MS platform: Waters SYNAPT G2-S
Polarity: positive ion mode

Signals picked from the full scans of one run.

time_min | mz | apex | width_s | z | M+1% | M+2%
11.51 | 245.115 | 2.8e2 | 83 | - | - | -
11.51 | 181.095 | 2.8e2 | 48 | - | - | -
11.51 | 163.087 | 2.8e2 | 64 | - | - | -
11.51 | 377.178 | 2.3e2 | 51 | - | - | -
11.51 | 661.278 | 1.8e2 | 47 | - | - | -
11.51 | 243.085 | 1.5e2 | 39 | - | - | -
11.57 | 375.214 | 2.0e3 | 240 | - | - | -
11.57 | 382.316 | 6.3e2 | 171 | - | - | -
11.57 | 445.168 | 3.4e2 | 115 | - | - | -
11.57 | 818.758 | 3.4e2 | 21 | - | - | -
11.57 | 352.103 | 3.2e2 | 88 | - | - | -
11.57 | 126.077 | 3.0e2 | 72 | - | - | -
11.57 | 359.199 | 2.7e2 | 47 | - | - | -
11.57 | 189.053 | 2.6e2 | 115 | - | - | -
11.57 | 155.118 | 1.8e2 | 36 | - | - | -
11.65 | 485.301 | 4.2e2 | 24 | - | - | -
11.65 | 180.112 | 3.2e2 | 39 | - | - | -
11.65 | 121.077 | 3.0e2 | 33 | - | - | -
11.65 | 430.388 | 2.7e2 | 103 | - | - | -
11.65 | 172.112 | 2.7e2 | 28 | - | - | -
11.65 | 480.827 | 2.1e2 | 31 | - | - | -
11.65 | 302.927 | 1.9e2 | 52 | - | - | -
11.65 | 274.168 | 1.8e2 | 21 | - | - | -
11.70 | 226.160 | 6.3e2 | 132 | - | - | -
11.70 | 144.081 | 6.0e2 | 164 | - | - | -
11.70 | 174.102 | 3.6e2 | 79 | - | - | -
11.70 | 494.806 | 3.2e2 | 44 | - | - | -
11.70 | 562.793 | 3.1e2 | 60 | - | - | -
11.70 | 259.117 | 3.0e2 | 59 | - | - | -
11.70 | 135.003 | 2.9e2 | 124 | - | - | -
11.70 | 232.169 | 2.8e2 | 31 | - | - | -
11.70 | 426.820 | 2.6e2 | 79 | - | - | -
11.78 | 357.147 | 8.6e2 | 39 | 1 | 37 | -
11.78 | 373.121 | 7.6e2 | 39 | - | - | -
11.78 | 682.797 | 5.8e2 | 28 | - | - | -
11.78 | 750.793 | 5.1e2 | 31 | - | - | -
11.78 | 194.131 | 3.3e2 | 56 | - | - | -
11.78 | 498.901 | 3.2e2 | 72 | - | - | -
11.78 | 616.807 | 2.8e2 | 28 | - | - | -
11.78 | 205.109 | 1.8e2 | 44 | - | - | -
